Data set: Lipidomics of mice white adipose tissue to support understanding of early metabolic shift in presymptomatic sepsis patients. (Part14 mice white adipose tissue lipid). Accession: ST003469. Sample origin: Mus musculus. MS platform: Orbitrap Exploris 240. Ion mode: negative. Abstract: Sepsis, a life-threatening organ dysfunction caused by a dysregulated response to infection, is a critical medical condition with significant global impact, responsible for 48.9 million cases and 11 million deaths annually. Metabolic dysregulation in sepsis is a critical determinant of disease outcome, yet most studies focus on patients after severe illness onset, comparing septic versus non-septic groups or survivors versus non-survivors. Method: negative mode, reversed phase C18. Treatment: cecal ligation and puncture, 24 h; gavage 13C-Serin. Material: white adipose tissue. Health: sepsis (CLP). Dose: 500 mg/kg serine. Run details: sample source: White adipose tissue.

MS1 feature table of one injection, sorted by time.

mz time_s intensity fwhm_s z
826.498 636 1.8e5 13 1
957.465 636 1.6e5 8 1
1122.135 636 1.5e5 5 -
297.047 637 6.8e5 12 1
1129.174 637 5.6e5 12 -
1054.248 637 3.5e5 12 -
864.506 637 3.0e5 11 1
1026.451 637 2.5e5 12 -
1032.470 637 2.1e5 12 1
940.483 637 1.7e5 16 1
1102.116 637 1.4e5 10 -
1155.130 637 2.4e5 12 -
850.500 637 2.1e5 13 -
888.468 637 1.5e5 14 -
965.487 638 3.4e5 12 -
824.497 638 3.0e5 12 -
836.533 638 2.7e5 12 -
911.463 638 2.0e5 12 -
1150.130 638 1.6e5 14 -
928.514 638 1.6e5 8 1
1025.144 638 1.5e5 9 -
913.476 638 1.3e5 10 -
810.526 639 5.0e5 15 1
980.457 639 1.5e5 14 -
872.496 640 3.6e5 14 1
750.544 640 6.2e5 12 1
595.099 642 1.7e5 10 1
840.612 643 7.8e5 12 1
894.156 644 2.6e5 10 1
1012.201 644 1.7e5 9 1
1011.200 644 1.7e5 11 -
581.526 644 1.5e5 11 -
967.194 645 2.4e5 13 -
893.155 646 2.7e5 11 -
965.194 647 2.7e5 13 1
574.497 649 7.5e5 10 1
652.513 650 6.7e5 9 1
601.516 650 6.4e5 10 1
663.385 650 4.0e5 11 1
673.414 650 3.2e5 11 1
832.600 650 1.6e5 11 1
263.889 650 1.9e5 149 -
683.443 651 1.7e5 11 1
341.049 652 1.8e5 17 -
856.565 652 1.7e5 11 1
694.299 652 1.8e5 9 1
704.327 653 1.4e5 9 1
868.605 657 1.4e5 13 1
626.536 658 1.7e5 12 1
705.512 659 2.7e5 9 1
788.367 660 3.3e5 13 1
787.372 660 2.1e5 12 -
880.606 660 1.3e5 12 1
776.340 661 8.2e5 13 1
948.549 661 1.3e5 12 1
777.473 662 2.6e5 11 1
773.499 662 1.8e5 11 1
786.369 662 4.7e5 12 -
886.578 662 2.1e5 14 1
842.590 662 2.1e5 12 1
856.607 663 7.5e5 13 1
810.527 663 2.4e5 13 1
954.122 663 1.7e5 11 1
872.498 665 1.6e5 13 1
845.640 666 2.7e5 13 -
949.493 666 1.5e5 12 -
953.122 666 1.4e5 16 -
896.472 666 1.3e5 13 1
1071.167 666 2.4e5 11 1
782.330 667 1.5e5 22 1
880.501 668 4.9e5 12 1
886.518 668 2.3e5 12 1
846.642 668 1.7e5 12 1
775.547 668 7.9e5 12 -
818.532 668 7.6e5 12 1
948.489 668 2.6e5 13 -
653.442 668 2.4e5 9 1
842.531 669 1.5e5 11 -
1010.460 669 1.3e5 12 1
724.528 670 2.5e5 12 1
229.874 670 2.8e5 153 -
657.416 670 2.4e5 9 1
666.312 671 6.0e5 11 1
585.454 671 3.8e5 9 1
660.277 671 3.4e5 10 1
1025.162 674 5.7e5 17 -
1026.162 674 6.0e5 18 1
664.309 676 2.7e5 11 1
790.596 680 6.4e5 21 1
700.528 682 9.5e5 13 1
844.606 682 1.5e5 22 -
1071.167 685 1.6e5 12 1
730.539 686 1.5e5 13 1
372.901 686 1.4e5 149 -
736.309 687 5.4e5 11 1
776.559 687 3.8e5 17 1
742.343 689 8.6e5 11 1
743.139 689 7.5e5 11 1
661.486 689 6.7e5 11 1
304.914 689 6.0e5 176 -
733.447 689 3.6e5 11 1
660.489 689 1.7e5 10 -
611.470 689 1.5e5 10 1
729.473 690 3.0e5 9 1
682.299 690 2.9e5 13 1
692.327 690 1.5e5 12 1
778.319 690 1.3e5 11 1
626.536 691 5.4e5 10 1
616.507 691 2.7e5 9 1
643.527 691 1.7e5 11 1
694.524 692 1.4e5 10 1
871.654 693 4.2e5 14 1
658.299 699 3.3e5 11 -
660.296 699 3.2e5 11 1
352.853 699 1.9e5 3 -
668.328 699 1.3e5 11 1
761.329 705 1.3e5 27 -
888.622 705 1.4e5 11 1
758.330 707 3.0e5 22 -
760.327 707 2.9e5 21 -
768.359 707 2.2e5 17 -
203.087 707 1.5e5 16 -
504.135 708 2.6e5 113 -
959.441 708 1.5e5 14 -
770.359 708 1.3e5 16 -
215.868 709 5.9e5 148 -
239.949 709 5.0e5 107 -
225.897 709 4.7e5 146 -
217.866 709 4.0e5 150 -
502.138 709 3.8e5 118 -
352.853 709 2.5e5 3 -
205.988 709 2.1e5 3 -
241.946 709 1.7e5 50 -
512.166 709 2.2e5 150 -
844.607 709 1.4e5 14 -
898.471 710 4.7e5 12 1
836.501 710 3.5e5 12 1
960.444 710 2.2e5 12 1
846.457 710 2.0e5 12 1
1402.063 710 1.9e5 9 1
784.489 710 1.6e5 11 -
814.508 710 1.3e5 12 1
966.457 711 2.0e5 13 1
798.493 711 1.7e5 13 1
785.501 711 1.4e5 12 1
830.486 711 7.5e5 12 1
492.109 711 2.5e5 33 -
494.106 711 2.4e5 40 -
758.486 711 2.1e5 14 1
1028.429 711 1.5e5 14 1
1025.161 712 4.1e5 20 -
845.451 712 1.8e5 12 -
792.554 713 4.4e5 11 1
759.333 713 1.5e5 30 -
730.539 713 5.1e5 12 1
1029.159 713 1.4e5 20 1
1026.162 714 3.9e5 20 1
692.327 714 1.7e5 16 1
308.908 715 1.4e5 151 -
768.555 715 9.6e5 12 1
682.299 715 2.8e5 17 -
255.822 717 2.0e5 117 -
221.842 718 5.9e5 151 -
352.853 720 4.1e5 3 -
257.819 721 2.0e5 120 -
734.330 722 1.9e5 10 -
207.837 722 5.5e5 116 -
205.840 722 4.8e5 118 -
736.328 722 2.0e5 9 1
209.834 722 1.8e5 118 -
882.622 723 5.6e5 14 1
818.531 723 3.2e5 13 1
880.501 724 2.0e5 12 1
219.845 728 8.9e5 152 -
965.195 729 2.5e5 16 1
894.156 729 1.8e5 12 1
1011.200 730 8.3e5 12 1
803.628 730 4.5e5 14 1
829.643 730 2.9e5 14 1
1079.187 730 1.9e5 11 1
1029.191 730 1.6e5 8 1
893.155 731 1.8e5 12 -
1028.185 731 1.4e5 6 -
776.559 732 4.1e5 13 1
780.554 732 2.3e5 11 -
764.559 732 2.2e5 16 -
968.193 732 1.6e5 14 -
710.310 734 1.7e5 15 -
708.314 736 1.5e5 20 -
1025.161 736 4.1e5 13 -
683.302 737 2.5e5 13 -
1028.159 737 2.3e5 11 1
1026.162 738 4.4e5 12 -
874.578 738 1.6e5 13 1
684.294 739 5.7e5 13 1
611.470 739 2.0e5 13 1
682.298 740 6.3e5 13 -
692.327 740 4.0e5 12 1
229.921 740 3.5e5 152 -
352.853 740 1.9e5 3 -
261.892 748 2.9e5 151 -
816.620 752 1.4e5 12 -
708.314 754 2.2e5 11 1
758.329 754 1.9e5 13 -
760.326 754 1.9e5 13 -
1054.155 758 7.3e5 11 1
1035.230 758 6.0e5 11 1
1046.124 758 5.4e5 13 1
1044.126 758 4.1e5 13 1
1064.185 758 3.6e5 10 1
768.358 758 1.4e5 13 1
1025.161 758 3.8e5 11 1
752.559 758 1.7e5 15 1
962.564 761 6.6e5 14 1
859.657 761 4.3e5 12 1
822.578 761 3.9e5 15 1
1030.552 761 3.6e5 15 -
884.568 761 1.8e5 14 -
1092.523 761 1.7e5 14 1
1160.509 761 1.3e5 12 1
968.580 762 3.1e5 14 1
849.594 762 1.6e5 16 1
1098.539 762 1.6e5 16 -
341.049 762 1.8e5 61 -
890.563 762 1.5e5 16 1
1037.582 762 1.4e5 16 1
1023.533 762 1.4e5 13 -
946.586 762 1.3e5 12 1
1031.555 763 1.9e5 15 -
271.921 764 1.9e5 151 -
299.002 764 3.1e5 70 -
829.643 764 1.4e5 14 1
1003.170 769 2.7e5 12 1
1002.172 769 2.4e5 12 -
1081.186 771 3.4e5 12 1
1028.193 771 1.9e5 11 -
231.918 773 2.5e5 149 -
1102.087 773 1.8e5 11 1
352.853 773 1.7e5 3 -
1100.089 773 1.7e5 11 1
1110.117 773 1.5e5 7 1
227.894 773 1.4e5 30 -
628.553 775 1.5e5 11 -
684.314 777 3.1e5 11 1
795.573 778 9.6e5 14 1
862.557 778 1.8e5 13 1
768.555 780 1.3e5 12 1
600.513 783 1.9e5 9 1
610.541 783 6.6e5 7 1
627.532 783 1.7e5 7 -
875.685 784 2.2e5 10 1
1028.185 785 5.0e5 4 1
1001.171 785 3.4e5 6 1
1102.088 785 1.7e5 6 1
1110.117 785 1.6e5 5 1
1100.089 785 1.4e5 6 1
1003.170 785 3.9e5 6 1
882.622 785 2.5e5 10 1
908.638 785 1.8e5 9 1
1079.188 786 6.7e5 5 1
804.106 786 1.8e5 7 -
1061.138 786 1.3e5 5 1
1063.136 786 1.7e5 5 1
696.314 786 1.5e5 5 1
718.539 787 3.1e5 6 1
885.672 787 2.4e5 5 1
746.329 787 2.2e5 5 1
494.106 788 3.6e5 10 1
682.598 788 2.2e5 6 -
672.570 788 1.3e5 5 1
616.223 788 1.3e5 11 1
1118.209 788 3.1e5 4 -
726.544 788 1.9e5 10 1
681.512 789 3.8e5 4 1
762.372 789 3.5e5 4 1
640.552 789 3.4e5 5 1
756.333 789 3.1e5 4 1
753.473 789 2.7e5 4 1
248.960 789 2.0e5 5 -
749.500 789 1.9e5 3 -
630.523 789 1.9e5 3 -
741.600 789 1.7e5 6 1
698.589 789 1.5e5 6 -
708.539 789 1.4e5 3 -
593.122 790 7.4e5 4 1
714.581 790 4.1e5 8 1
339.200 790 3.3e5 14 1
310.931 790 1.7e5 28 -
378.918 790 1.6e5 23 -
1237.142 790 1.5e5 5 -
657.542 790 1.3e5 3 1
776.560 790 3.6e5 5 -
666.567 790 2.2e5 3 -
1125.268 792 8.1e5 3 1
1217.102 792 4.9e5 3 1
1227.150 792 4.8e5 6 1
1238.142 792 4.2e5 5 1
1220.101 792 4.1e5 4 -
1225.151 792 3.5e5 6 1
1215.106 792 3.4e5 4 1
1145.159 792 3.3e5 3 -
1257.147 792 1.5e5 6 -
858.622 792 5.9e5 14 -
1139.154 792 3.2e5 6 1
1248.170 792 2.9e5 4 1
1212.261 792 2.9e5 3 1
201.071 792 2.8e5 6 -
877.215 792 2.7e5 3 -
227.494 792 2.6e5 5 -
1142.152 792 2.4e5 6 1
1224.151 792 2.4e5 5 -
831.657 792 2.2e5 4 -
805.644 792 2.1e5 4 -
879.215 792 1.6e5 6 -
790.596 792 1.5e5 3 -
954.123 792 1.4e5 6 1
1212.163 792 1.4e5 7 -
800.625 793 7.6e5 5 1
1079.187 793 6.6e5 6 1
754.571 793 4.9e5 6 -
1213.164 793 1.9e5 6 -
952.626 793 1.8e5 5 -
377.273 793 1.7e5 26 -
1259.144 793 1.5e5 6 -
803.105 794 7.3e5 5 1
942.499 794 6.0e5 5 1
895.154 794 4.8e5 10 1
1003.170 794 4.6e5 3 1
203.074 794 3.6e5 5 -
1001.171 794 3.3e5 4 1
842.522 794 3.3e5 5 -
1153.196 794 2.7e5 6 1
1122.259 794 2.1e5 5 -
1204.133 794 1.9e5 5 1
1187.166 794 1.9e5 6 -
894.156 794 4.9e5 8 -
1490.117 794 3.6e5 3 1
948.516 794 3.0e5 6 1
1003.469 794 2.8e5 3 1
859.624 794 2.5e5 16 1
807.551 794 2.4e5 3 -
1072.458 794 2.2e5 4 -
803.196 794 2.2e5 8 -
880.529 795 8.6e5 6 1
1087.216 795 7.9e5 3 1
1085.218 795 7.1e5 3 1
802.513 795 5.4e5 5 1
829.528 795 3.3e5 5 1
636.557 795 2.9e5 4 -
870.500 795 2.7e5 5 -
828.516 795 2.6e5 5 -
889.478 795 2.5e5 4 1
820.546 795 1.9e5 6 -
896.503 795 1.6e5 3 -
798.414 795 1.4e5 4 -
707.527 796 4.5e5 3 1
838.557 796 1.6e5 5 -
653.547 796 1.5e5 3 -
788.385 796 6.8e5 5 1
779.489 796 4.0e5 4 1
775.515 796 2.4e5 3 -
1085.128 797 6.3e5 14 1
893.155 797 6.1e5 8 -
502.138 797 3.6e5 21 1
1381.857 797 2.8e5 3 1
842.588 797 2.5e5 6 1
764.558 797 1.8e5 4 -
492.109 797 4.9e5 8 1
708.614 797 2.2e5 4 1
496.103 797 1.6e5 8 -
682.554 798 6.1e5 5 1
1161.218 798 5.6e5 4 1
778.575 798 5.1e5 6 1
493.242 798 3.6e5 18 1
911.650 798 3.2e5 6 1
512.166 798 2.2e5 16 -
1141.152 798 1.7e5 5 -
1222.184 798 1.6e5 6 1
852.656 799 9.4e5 4 1
817.645 799 6.9e5 5 1
794.570 799 6.7e5 4 1
760.570 799 5.6e5 4 1
820.584 799 4.7e5 5 1
858.674 799 4.4e5 4 1
709.573 799 3.4e5 5 1
861.670 799 2.8e5 5 1
790.597 799 2.6e5 6 1
949.163 799 2.5e5 5 1
920.644 799 2.1e5 4 1
842.632 799 1.8e5 5 -
765.583 799 1.7e5 3 -
785.478 799 4.4e5 4 1
857.675 799 4.4e5 4 -
713.517 799 4.3e5 3 1
659.481 799 2.2e5 3 -
804.404 799 1.8e5 4 1
781.508 799 1.8e5 4 -
794.374 800 7.0e5 5 1
826.641 800 1.4e5 4 -
740.559 801 1.3e5 10 1
